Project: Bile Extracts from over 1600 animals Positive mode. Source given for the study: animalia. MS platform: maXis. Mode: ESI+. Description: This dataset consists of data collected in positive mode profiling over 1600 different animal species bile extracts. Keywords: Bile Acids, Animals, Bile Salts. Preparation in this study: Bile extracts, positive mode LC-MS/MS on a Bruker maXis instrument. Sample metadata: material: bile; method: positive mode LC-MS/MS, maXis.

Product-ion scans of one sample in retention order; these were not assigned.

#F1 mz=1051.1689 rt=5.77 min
strong (>30%): 508.339 520.338 542.318 544.339 545.340
medium (5-30%): 104.107 184.074 496.342 509.340 521.343 522.345 543.325 546.348 566.321 1039.675 1040.680
weak (<5%): 483.241 497.344 518.316 520.179 530.316 544.230 547.352 567.321 1015.671 1037.665 1039.588

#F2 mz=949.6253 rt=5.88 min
strong (>30%): 184.074 496.338
medium (5-30%): 104.107 478.330 497.342 498.345

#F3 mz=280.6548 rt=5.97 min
strong (>30%): 184.074 240.101
medium (5-30%): 104.109 112.991 125.000 149.013 180.960 181.027 185.078 190.962 216.978 228.980 241.100 244.024
weak (<5%): 95.087 130.995 166.066 172.954 198.972 203.066 246.984

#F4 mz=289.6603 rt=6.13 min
strong (>30%): 184.074 232.134 246.150 256.005
medium (5-30%): 125.003 176.075 181.027 185.080 188.923 202.078 203.092 214.940 217.082 217.115 218.109 228.977 233.085 233.138 234.149 237.954 237.984 240.060 240.097 247.158 252.953 270.953 270.975 274.012

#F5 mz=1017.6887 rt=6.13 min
strong (>30%): 184.073 510.354 522.354
medium (5-30%): 104.107 492.341 496.338 497.342 511.357 523.359 544.338
weak (<5%): 512.359 524.359 532.326 1017.686

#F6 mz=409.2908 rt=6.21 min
strong (>30%): 184.075 409.291
medium (5-30%): 109.102 124.999 185.078 268.159 296.154 352.295
weak (<5%): 95.090 105.073 159.122 209.113 250.144 264.271 288.169 295.278 349.174 378.316 407.195

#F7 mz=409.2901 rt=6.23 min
strong (>30%): 184.074 409.289
medium (5-30%): 124.996 185.081
weak (<5%): 107.090 133.102 140.044 179.145 199.139 236.205 295.277 352.304 380.286

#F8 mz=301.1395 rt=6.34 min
strong (>30%): 301.138
medium (5-30%): 124.999 136.929 154.941 184.073 190.959 216.978 228.982 240.099 271.087
weak (<5%): 122.112 167.023 167.058 172.952 198.967 202.011 210.978 211.145 212.234 217.013 217.198 241.111 245.080 251.050 253.076 271.058 272.079 283.025

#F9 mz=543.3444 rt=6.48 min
strong (>30%): 104.107 487.277
medium (5-30%): 146.983 184.073 341.303 483.245 485.261 486.265 488.283

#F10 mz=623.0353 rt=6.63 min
strong (>30%): 477.991 540.005 558.017 623.031
medium (5-30%): 184.076 269.942 289.947 290.926 301.139 331.951 347.217 351.955 353.947 393.973 395.966 413.979 415.966 455.989 457.988 475.991 541.012
weak (<5%): 221.117 248.977 287.946 291.939 311.952 349.960 391.977

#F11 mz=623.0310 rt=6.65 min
strong (>30%): 477.992 540.005 558.019 623.033
medium (5-30%): 125.995 184.073 269.940 289.946 301.143 331.954 341.300 351.953 353.955 391.978 393.914 393.969 413.978 415.968 416.952 443.258 455.983 457.980 475.989 541.007
weak (<5%): 290.928 411.976 478.980 539.899

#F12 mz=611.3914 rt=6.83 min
strong (>30%): 301.140 333.239
medium (5-30%): 184.074 255.213 302.145 334.242
weak (<5%): 335.248

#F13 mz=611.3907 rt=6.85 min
strong (>30%): 301.136 333.239
medium (5-30%): 140.067 184.073 255.212 302.145 334.243 335.246
weak (<5%): 104.108 149.129 177.160 191.117 245.065 246.086 251.240 329.166 609.245

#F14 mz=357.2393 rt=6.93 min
strong (>30%): 355.279
medium (5-30%): 105.063 125.002 131.086 133.099 135.056 155.083 159.118 175.148 184.073 195.117 332.225 357.237
weak (<5%): 96.993 117.070 129.069 146.957 148.110 161.099 163.017 169.092 176.147 181.108 183.116 184.116 188.111 317.206 355.180

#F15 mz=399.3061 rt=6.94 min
strong (>30%): 399.306
medium (5-30%): 107.088 121.098 184.073 231.101
weak (<5%): 95.087 104.103 124.996 133.105 137.070 143.015 147.116 171.115 173.129 185.119 213.158 220.122 226.178 232.106 253.197 255.212 261.188 271.120 312.205 336.326 343.105 397.233 397.401

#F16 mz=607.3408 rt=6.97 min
strong (>30%): 165.091 189.071 331.220
medium (5-30%): 143.067 160.045 166.093 184.075 190.068 203.082 255.207 261.093 261.119 274.123 301.134 307.113 351.103 431.396
weak (<5%): 126.036 131.016 142.937 144.045 177.078 185.084 187.053 191.067 233.090 234.099 329.180

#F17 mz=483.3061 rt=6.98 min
strong (>30%): 483.306
medium (5-30%): 184.071
weak (<5%): 124.995 175.087 185.081 196.141 308.264 335.200 337.208 337.270 341.311 364.683 417.229 445.223 481.262 481.311

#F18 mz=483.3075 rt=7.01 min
strong (>30%): 184.072 483.304
weak (<5%): 104.101 105.071 109.100 124.994 157.098 187.150 207.137 217.196 221.090 276.203 308.272 310.312 313.203 313.232 341.302 347.247 413.294 445.243 450.344 464.355 480.326 481.220 481.267 481.378

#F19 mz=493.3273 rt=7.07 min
strong (>30%): 184.074
medium (5-30%): 104.108 149.023 299.122 493.326
weak (<5%): 125.000 491.079

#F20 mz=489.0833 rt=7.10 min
strong (>30%): 149.024 184.074 245.014 263.047 299.122 319.107 375.172 487.109 489.081
medium (5-30%): 125.001 171.117 172.957 174.954 190.968 192.964 244.979 245.077 247.011 257.072 264.060 277.128 319.037 320.108 376.168 486.108 487.046 487.182 487.339

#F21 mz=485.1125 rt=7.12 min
strong (>30%): 149.023 184.074 190.965 245.013 485.115
medium (5-30%): 150.028 172.956 174.951 192.966 245.080 247.010 263.046 299.124 319.094 375.170 483.287
weak (<5%): 185.078 246.016 248.016 277.131

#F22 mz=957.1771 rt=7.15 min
strong (>30%): 489.082 491.080
medium (5-30%): 245.013 299.124 490.086 492.085 493.077

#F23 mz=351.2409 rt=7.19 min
strong (>30%): 221.112
medium (5-30%): 177.115 184.076 222.116 317.232 349.212
weak (<5%): 104.101 109.090 116.073 121.098 123.074 139.021 145.103 149.099 151.081 172.992 180.098 203.102 232.090 260.142 274.178 305.136 305.264 310.287 311.272 316.190 316.225 317.174

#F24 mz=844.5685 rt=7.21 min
strong (>30%): 661.501 662.506 785.494 844.567
medium (5-30%): 184.074 663.508 786.495 787.501
weak (<5%): 146.981

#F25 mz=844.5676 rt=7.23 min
strong (>30%): 661.501 662.505 785.494 786.497 844.567
medium (5-30%): 184.073 663.506 787.500
weak (<5%): 146.983

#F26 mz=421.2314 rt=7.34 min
strong (>30%): 146.984 149.024 155.011 158.978 184.075 221.056 321.145 421.232
medium (5-30%): 95.087 98.986 107.086 119.088 141.081 148.983 150.028 156.014 172.988 199.061 203.045 222.055 241.176 253.061 321.056 322.132 363.171 418.296 419.252 419.295

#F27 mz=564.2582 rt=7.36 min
strong (>30%): 564.259
medium (5-30%): 184.073 460.252 502.259 503.259 504.242 505.243 520.269 521.266 523.269 539.268
weak (<5%): 448.250 461.253 473.226 474.270 475.262 476.220 476.275 477.255 487.232 491.232 492.228 495.269 506.247 518.255 546.239 547.249 549.248

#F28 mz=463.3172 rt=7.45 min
strong (>30%): 184.075 463.316
medium (5-30%): 116.071 125.001 140.994 152.035 184.037 198.050 199.150 227.142 299.059 319.237 332.221 337.252 341.298 407.194 412.284 461.249
weak (<5%): 107.088 149.025 161.127 175.102 183.114 189.138 201.128 219.172 349.172 430.375

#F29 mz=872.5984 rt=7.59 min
strong (>30%): 689.531 690.535 813.525 814.528 872.600
medium (5-30%): 184.074 691.537 815.537
weak (<5%): 687.510 690.433 811.510

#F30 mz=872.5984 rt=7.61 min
strong (>30%): 689.532 690.536 813.526 814.529 872.599
medium (5-30%): 184.073 691.542 815.533
weak (<5%): 687.513

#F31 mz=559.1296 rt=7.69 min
strong (>30%): 149.025 203.070 204.074 559.131
medium (5-30%): 150.027 159.080 160.083 184.073 205.071 539.236
weak (<5%): 161.025 161.086 162.026 176.042 177.095 223.045 223.064 225.050 226.047 227.034 286.999 291.151 299.059 301.060 306.178 357.064 358.077

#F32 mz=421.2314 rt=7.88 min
strong (>30%): 146.981 221.054 321.144 421.226
medium (5-30%): 98.989 120.969 141.089 164.991 184.071 203.048 222.059 322.150 351.173 363.167 419.317
weak (<5%): 119.064 155.010 188.991 196.986 244.044 293.981 313.094

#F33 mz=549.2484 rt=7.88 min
strong (>30%): 549.248
medium (5-30%): 184.071 489.225 503.248 504.248 521.258
weak (<5%): 106.057 434.259 460.244 461.264 462.215 462.270 475.265 476.174 476.218 476.260 477.264 478.254 487.285 490.225 494.220 503.158 503.198 504.128 505.266 521.209 522.257 523.237

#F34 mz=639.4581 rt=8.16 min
strong (>30%): 639.461
medium (5-30%): 184.076 636.148 637.144
weak (<5%): 99.045 149.023 184.026 202.098 229.095 264.267 283.251 297.296 311.289 636.069 637.072 637.432

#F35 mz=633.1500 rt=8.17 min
strong (>30%): 633.149
weak (<5%): 168.059 184.074 223.070 224.066 225.054 226.036 227.034 285.006 286.004 287.008 299.066 300.037 300.077 301.008 301.061 306.013 355.066 356.078 357.069 358.072 359.017 359.065 361.022 373.098

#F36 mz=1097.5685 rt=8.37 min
strong (>30%): 549.284 550.287
medium (5-30%): 184.074 551.274 551.291

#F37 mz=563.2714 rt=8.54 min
strong (>30%): 521.253 522.257 563.268
medium (5-30%): 489.228 503.244 523.254 535.274 561.251
weak (<5%): 184.075 462.239 504.240 560.262

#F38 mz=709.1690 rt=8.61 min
strong (>30%): 184.074 185.075 707.167
medium (5-30%): 186.079 709.170
weak (<5%): 528.477

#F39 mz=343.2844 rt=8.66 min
strong (>30%): 184.073 264.268
medium (5-30%): 124.997 185.076 265.267
weak (<5%): 250.253 301.123

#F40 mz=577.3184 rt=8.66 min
strong (>30%): 535.268 536.272 577.314
medium (5-30%): 537.274
weak (<5%): 535.135

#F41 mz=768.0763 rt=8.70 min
strong (>30%): 184.073 725.555
medium (5-30%): 146.982 185.078 542.493 543.492 627.536 666.476 667.485 726.556 751.525 752.535 766.535
weak (<5%): 185.053 668.483 727.562 743.449

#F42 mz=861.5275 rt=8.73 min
strong (>30%): 146.984 184.074 542.488 543.488 666.485 667.491 725.558
medium (5-30%): 124.999 185.079 502.505 520.508 528.335 541.286 544.516 593.433 619.476 668.495 726.489 726.556 727.558 736.471 737.413 738.486 802.534 803.550 858.178 858.625 859.165

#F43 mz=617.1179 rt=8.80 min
strong (>30%): 617.118
medium (5-30%): 614.340
weak (<5%): 209.037 223.062 228.049 288.007 291.169 299.063 301.051 357.079 391.955 539.996 572.246 614.211 615.275 615.326 615.449

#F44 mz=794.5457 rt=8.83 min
strong (>30%): 184.075
medium (5-30%): 146.982 185.078 542.490 543.490 613.479 666.485 667.489 725.554 726.561 737.461
weak (<5%): 186.080 614.482

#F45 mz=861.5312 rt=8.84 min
strong (>30%): 146.981 184.075 542.489 666.487 667.483 725.557 726.560
medium (5-30%): 184.041 185.077 543.495 544.471 613.486 619.464 667.341 668.434 668.494 677.365 681.495 727.574 737.451 738.501 743.425 743.475 796.535 801.562 802.501 803.538 808.580

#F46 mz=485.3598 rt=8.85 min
strong (>30%): 485.355
medium (5-30%): 482.245
weak (<5%): 145.084 184.074 349.339 451.316 470.274 482.360 482.394

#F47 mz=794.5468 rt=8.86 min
strong (>30%): 184.075
medium (5-30%): 146.983 185.077 186.077 542.487 543.490 613.478 666.485 667.489 725.558 726.569 737.472
weak (<5%): 614.483 738.483

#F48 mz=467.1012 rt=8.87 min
strong (>30%): 467.101
medium (5-30%): 465.203
weak (<5%): 109.095 135.007 158.084 159.111 164.126 185.108 198.123 199.146 201.097 209.128 213.160 224.147 227.147 227.172 229.155 294.275 304.187 329.165 333.199 338.264 358.962 378.291 378.326 407.193 412.288 465.152

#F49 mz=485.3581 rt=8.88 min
strong (>30%): 485.355
medium (5-30%): 120.982 229.007 413.260 447.318 465.265 482.272 482.377 483.270 483.379

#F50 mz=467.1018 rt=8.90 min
strong (>30%): 467.102
medium (5-30%): 133.153 135.006 136.114 138.005 184.098 184.129 191.144 197.128 199.148 213.164 227.133 230.246 294.292 412.267 465.154 465.188 465.222

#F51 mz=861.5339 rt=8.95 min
strong (>30%): 146.982 184.075 542.486 666.485 667.479 725.559
medium (5-30%): 283.024 543.494 544.501 553.387 613.463 619.478 620.467 637.342 645.509 668.470 725.407 726.418 726.467 726.572 727.569 737.451 743.478 744.468 802.445 802.533 803.555 858.581
